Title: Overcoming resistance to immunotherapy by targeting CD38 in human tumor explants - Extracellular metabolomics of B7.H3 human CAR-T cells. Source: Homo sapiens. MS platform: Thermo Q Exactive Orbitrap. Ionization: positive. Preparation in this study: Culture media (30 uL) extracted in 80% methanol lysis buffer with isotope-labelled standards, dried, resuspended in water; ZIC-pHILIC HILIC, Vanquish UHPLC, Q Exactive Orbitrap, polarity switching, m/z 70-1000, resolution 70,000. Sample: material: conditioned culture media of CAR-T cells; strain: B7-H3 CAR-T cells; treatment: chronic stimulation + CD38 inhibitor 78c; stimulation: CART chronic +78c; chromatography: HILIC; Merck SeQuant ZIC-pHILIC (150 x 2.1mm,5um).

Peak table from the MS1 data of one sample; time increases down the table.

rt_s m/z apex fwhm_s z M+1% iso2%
1073 946.792 5.0e5 19 - - -
1073 885.796 4.5e5 16 - - -
1073 248.931 4.0e5 18 - - -
1073 959.756 3.0e5 13 - - -
1073 442.876 2.8e5 21 - - -
1074 381.878 2.0e6 21 - - -
1074 811.803 1.1e6 14 - - -
1074 875.775 9.2e5 13 - - -
1074 677.814 6.9e5 15 1 45 -
1074 554.815 6.5e5 18 - - -
1074 234.902 5.9e5 23 - - -
1074 950.738 5.9e5 18 - - -
1074 674.838 5.3e5 16 - - -
1074 751.774 4.2e5 13 - - -
1074 572.806 4.1e5 18 - - -
1074 783.777 4.1e5 14 - - -
1074 234.822 3.5e5 19 - - -
1074 824.765 3.4e5 19 - - -
1075 742.757 1.9e6 17 - - -
1075 698.765 1.9e6 15 - - -
1075 844.775 1.9e6 18 - - -
1075 342.886 1.8e6 16 - - -
1075 610.865 1.8e6 21 - - -
1075 826.740 1.7e6 18 - - -
1075 234.905 1.4e6 22 - - -
1075 464.859 1.2e6 22 - - -
1075 448.850 1.1e6 18 - - -
1075 696.820 8.7e5 17 - - -
1075 665.820 8.4e5 17 - - -
1075 802.784 8.3e5 10 - - -
1075 749.802 7.9e5 14 - - -
1075 990.758 7.9e5 13 - - -
1075 499.829 7.3e5 5 - - -
1075 886.765 6.3e5 16 - - -
1075 340.860 6.2e5 22 - - -
1075 855.765 5.8e5 15 - - -
1075 186.957 5.2e5 19 - - -
1075 615.814 5.2e5 18 - - -
1075 234.934 5.2e5 10 - - -
1075 729.793 5.2e5 21 - - -
1075 302.905 4.3e5 14 - - -
1075 466.842 4.2e5 18 - - -
1075 848.719 3.5e5 16 - - -
1075 435.855 3.4e5 17 - - -
1075 497.856 3.3e5 8 - - -
1075 528.856 3.3e5 8 - - -
1075 274.789 3.2e5 23 - - -
1075 532.834 2.8e5 22 - - -
1075 75.201 2.7e5 17 - - -
1075 77.643 2.6e5 16 - - -
1075 413.266 2.6e5 29 - - -
1075 357.909 2.5e5 18 - - -
1075 70.753 2.4e5 15 - - -
1075 70.754 2.3e5 18 - - -
1076 128.915 1.4e6 14 - - -
1076 128.963 1.3e6 15 - - -
1076 234.930 1.2e6 24 - - -
1076 727.820 1.2e6 6 - - -
1076 833.785 1.0e6 14 - - -
1076 425.868 1.0e6 18 - - -
1076 769.811 9.7e5 16 - - -
1076 853.793 9.4e5 15 - - -
1076 634.820 8.2e5 13 - - -
1076 128.970 7.4e5 17 - - -
1076 718.802 7.1e5 13 - - -
1076 685.829 6.7e5 16 - - -
1076 655.832 6.4e5 15 - - -
1076 954.684 5.9e5 15 - - -
1076 625.789 5.6e5 16 - - -
1076 603.820 5.1e5 15 - - -
1076 340.865 5.1e5 21 - - -
1076 317.916 4.5e5 21 - - -
1076 659.778 4.3e5 18 - - -
1076 718.833 3.2e5 13 - - -
1076 708.312 2.4e5 10 - - -
1076 73.196 2.1e5 17 - - -
1077 404.886 5.6e5 19 - - -
1077 142.967 3.0e5 23 - - -
1077 528.888 2.5e5 23 - - -
1077 700.797 2.5e5 21 - - -
1079 340.903 5.3e5 21 - - -
1079 168.954 4.6e5 17 - - -
1079 286.928 3.0e5 36 - - -
1079 979.766 2.9e5 7 - - -
1079 378.879 2.2e5 14 - - -
1079 128.794 2.1e5 9 - - -
1082 128.960 1.6e6 10 - - -
1082 128.992 1.1e6 10 - - -
1083 263.146 9.2e5 5 - - -
1083 180.964 5.1e5 23 - - -
1083 226.936 3.6e5 11 - - -
1083 120.972 2.0e5 5 - - -
1084 128.965 4.3e5 8 - - -
1085 583.276 2.1e5 43 - - -
1086 168.938 2.1e5 12 - - -
1088 128.967 2.0e5 3 - - -
1089 83.060 1.1e6 14 - - -
1090 502.813 8.3e5 9 - - -
1090 524.821 3.8e5 9 - - -
1090 396.875 3.5e5 9 - - -
1090 630.785 3.3e5 8 - - -
1090 564.839 2.9e5 9 - - -
1090 648.822 2.9e5 8 - - -
1090 714.767 2.0e5 8 - - -
1090 674.748 2.0e5 8 - - -
1091 334.874 1.3e6 9 - - -
1091 462.821 1.3e6 10 - - -
1091 418.857 8.9e5 9 - - -
1091 268.902 8.7e5 8 - - -
1091 440.839 7.2e5 8 - - -
1091 568.785 5.6e5 9 - - -
1091 502.839 4.7e5 9 - - -
1091 312.892 4.5e5 10 - - -
1091 480.857 4.4e5 8 - - -
1091 546.804 3.5e5 8 - - -
1091 144.921 3.3e5 6 - - -
1091 586.822 3.3e5 8 - - -
1091 692.785 3.1e5 7 - - -
1091 608.803 2.9e5 7 - - -
1091 330.877 2.9e5 10 - - -
1091 171.149 2.9e5 120 - - -
1091 670.804 2.7e5 9 - - -
1091 652.767 2.6e5 8 - - -
1091 228.910 2.5e5 10 - - -
1091 608.777 2.5e5 9 - - -
1091 436.841 2.2e5 8 - - -
1091 732.804 2.1e5 9 - - -
1092 224.913 9.1e5 10 - - -
1092 542.858 3.2e5 9 - - -
1093 412.823 1.2e6 8 - - -
1093 478.795 7.2e5 8 - - -
1093 584.759 3.8e5 7 - - -
1093 540.795 2.1e5 8 - - -
1093 518.813 2.0e5 8 - - -
1094 372.830 1.7e6 9 - - -
1094 350.848 6.0e5 11 - - -
1094 518.787 3.9e5 7 - - -
1094 434.831 3.3e5 9 - - -
1094 456.813 3.0e5 9 - - -
1094 600.733 2.4e5 6 - - -
1094 534.762 2.4e5 7 - - -
1094 374.828 2.3e5 9 - - -
1094 558.831 2.1e5 9 - - -
1096 494.769 4.6e5 9 - - -
1096 284.876 2.8e5 11 - - -
1096 496.831 2.5e5 7 - - -
1096 144.935 2.3e5 9 - - -
1096 328.866 2.0e5 12 - - -
1097 388.804 9.2e5 12 - - -
1097 428.797 6.8e5 11 - - -
1097 202.892 3.7e5 15 - - -
1097 472.787 2.0e5 12 - - -
1098 322.832 1.7e6 15 - - -
1098 444.771 4.3e5 20 - - -
1098 80.954 3.9e5 15 - - -
1099 366.822 4.4e5 15 - - -
1099 510.743 3.7e5 11 - - -
1099 324.830 3.4e5 17 - - -
1099 450.805 2.6e5 13 - - -
1100 216.868 1.2e6 13 - - -
1100 404.778 6.1e5 18 - - -
1100 243.981 3.0e5 21 - - -
1100 218.866 2.7e5 14 - - -
1100 340.804 2.6e5 14 - - -
1100 260.858 2.5e5 13 - - -
1100 252.049 2.4e5 24 - - -
1100 526.717 2.4e5 19 - - -
1100 466.779 2.4e5 18 - - -
1102 382.796 3.3e5 17 - - -
1103 338.806 8.7e5 17 - - -
1103 96.928 8.1e5 14 - - -
1103 300.812 3.9e5 14 - - -
1103 460.745 2.3e5 17 - - -
1104 171.113 2.1e6 21 - - -
1104 298.813 1.5e6 14 - - -
1104 210.089 5.3e5 27 1 9 -
1104 354.780 3.5e5 13 - - -
1104 420.752 3.2e5 14 - - -
1104 314.787 3.1e5 12 - - -
1104 232.842 2.2e5 13 - - -
1105 277.095 2.9e5 24 - - -
1106 130.159 1.8e6 25 - - -
1110 266.152 2.1e5 33 - - -
1111 360.170 4.2e5 29 2 33 -
1115 166.098 2.0e5 123 - - -
1118 172.133 1.8e6 33 - - -
1121 544.247 2.0e5 62 - - -
1122 130.098 2.6e5 121 - - -
1123 290.884 9.7e5 19 - - -
1123 356.856 5.3e5 18 - - -
1123 396.849 4.0e5 17 - - -
1123 462.821 2.2e5 16 - - -
1126 228.196 4.6e5 109 - - -
1126 146.165 2.6e5 124 - - -
1129 158.154 4.7e5 119 - - -
1132 172.133 2.1e6 13 - - -
1132 234.918 1.7e6 34 - - -
1132 274.910 1.5e6 27 - - -
1132 340.882 8.7e5 8 - - -
1132 152.047 6.0e5 110 1 6 -
